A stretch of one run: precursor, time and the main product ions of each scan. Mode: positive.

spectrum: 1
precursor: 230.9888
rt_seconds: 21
msms:
  229.154: 100.0
  143.088: 60.5
  142.083: 59.6
  230.988: 52.9
  221.009: 27.1
  143.011: 19.7
  184.114: 19.7
  175.038: 19.1
  116.067: 17.5
  214.062: 17.5
  189.004: 16.6
  212.075: 13.1
  140.016: 12.7
  209.062: 12.4

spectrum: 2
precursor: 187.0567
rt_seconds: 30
msms:
  187.057: 100.0
  142.047: 10.4
  177.051: 10.4
  158.088: 8.9
  170.078: 8.0
  184.950: 7.2
  111.968: 6.7
  124.142: 6.5
  165.107: 6.5
  184.030: 6.5
  119.972: 6.3
  144.063: 6.3
  165.082: 6.3
  175.022: 5.9

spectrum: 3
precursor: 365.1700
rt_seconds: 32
msms:
  365.171: 100.0
  188.093: 65.7
  350.147: 46.6
  187.086: 9.2
  167.068: 6.1
  203.117: 5.3
  175.062: 5.1
  274.990: 4.9
  189.092: 4.6
  149.047: 4.0
  204.081: 4.0
  127.037: 3.9
  351.155: 3.9
  159.079: 3.8

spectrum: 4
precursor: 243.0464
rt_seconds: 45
msms:
  243.044: 100.0
  189.053: 51.7
  175.034: 24.3
  195.970: 19.4
  201.056: 19.4
  214.932: 12.9
  131.049: 12.5
  145.062: 12.5
  201.963: 11.8
  241.050: 11.4
  220.024: 10.6
  164.044: 9.9
  172.051: 9.9
  215.065: 9.9

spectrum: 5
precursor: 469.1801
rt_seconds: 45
msms:
  469.181: 100.0
  221.128: 33.6
  425.191: 17.0
  176.068: 14.3
  187.059: 6.1
  150.054: 4.6
  380.103: 3.7
  245.096: 3.6
  177.071: 3.5
  426.191: 3.5
  241.104: 3.4
  148.070: 3.1
  222.132: 3.1
  85.025: 2.9

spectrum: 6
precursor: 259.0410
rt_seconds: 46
msms:
  259.041: 100.0
  229.047: 11.4
  189.055: 5.8
  217.048: 4.9
  205.047: 4.4
  227.068: 3.8
  213.055: 3.6
  243.041: 3.1
  243.099: 3.1
  195.034: 2.6
  244.938: 2.6
  148.080: 2.6
  201.049: 2.4
  171.013: 2.3

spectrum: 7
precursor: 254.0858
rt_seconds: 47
msms:
  219.048: 100.0
  145.011: 14.2
  195.110: 13.9
  155.006: 8.4
  221.071: 6.8
  220.024: 6.5
  220.053: 6.5
  127.010: 5.7
  234.945: 5.6
  127.031: 5.4
  151.073: 5.3
  117.027: 4.8
  233.080: 4.8
  84.073: 4.6

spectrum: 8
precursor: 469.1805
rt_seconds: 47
msms:
  469.182: 100.0
  221.128: 37.0
  425.189: 15.4
  176.068: 10.7
  166.084: 8.4
  148.039: 7.4
  187.060: 4.2
  219.040: 3.8
  426.199: 3.8
  219.012: 3.5
  451.113: 3.4
  220.120: 3.3
  218.084: 3.0
  221.087: 3.0

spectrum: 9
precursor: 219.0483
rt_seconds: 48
msms:
  219.049: 100.0
  145.011: 80.9
  103.037: 18.7
  147.025: 15.7
  117.014: 14.0
  132.101: 11.9
  146.026: 8.1
  133.013: 4.8
  199.926: 4.4
  202.067: 4.4
  162.001: 4.2
  194.952: 4.2
  85.025: 4.1
  148.037: 4.1

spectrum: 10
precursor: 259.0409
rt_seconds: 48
msms:
  259.040: 100.0
  229.044: 13.1
  229.092: 6.1
  243.023: 5.8
  243.100: 5.4
  205.046: 5.2
  189.054: 4.9
  202.067: 4.0
  153.068: 3.5
  157.128: 3.4
  177.050: 3.4
  202.024: 3.1
  227.069: 3.1
  151.005: 3.0

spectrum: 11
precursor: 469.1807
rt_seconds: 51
msms:
  469.184: 100.0
  176.068: 36.1
  221.126: 24.1
  425.189: 16.3
  222.128: 7.8
  426.194: 7.3
  150.054: 6.6
  127.033: 5.4
  355.995: 4.4
  331.019: 4.3
  424.139: 4.3
  436.045: 3.9
  467.169: 3.9
  307.076: 3.7

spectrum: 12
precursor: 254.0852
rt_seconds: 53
msms:
  219.049: 100.0
  234.941: 59.4
  196.013: 23.0
  228.148: 20.7
  240.052: 17.2
  141.163: 14.5
  238.137: 13.7
  235.951: 12.5
  195.064: 11.7
  212.968: 11.7
  205.038: 11.3
  134.050: 10.9
  192.020: 10.2
  235.202: 10.2

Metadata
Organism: Citrus sinensis
MS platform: maXis 4G
Preparation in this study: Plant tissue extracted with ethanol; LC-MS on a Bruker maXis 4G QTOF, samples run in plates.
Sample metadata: genotype: rootstock: Sour Orange; hlb disease rating: 2.5; material: Roots; health: Survivor; strain: Parson Brown
Dataset: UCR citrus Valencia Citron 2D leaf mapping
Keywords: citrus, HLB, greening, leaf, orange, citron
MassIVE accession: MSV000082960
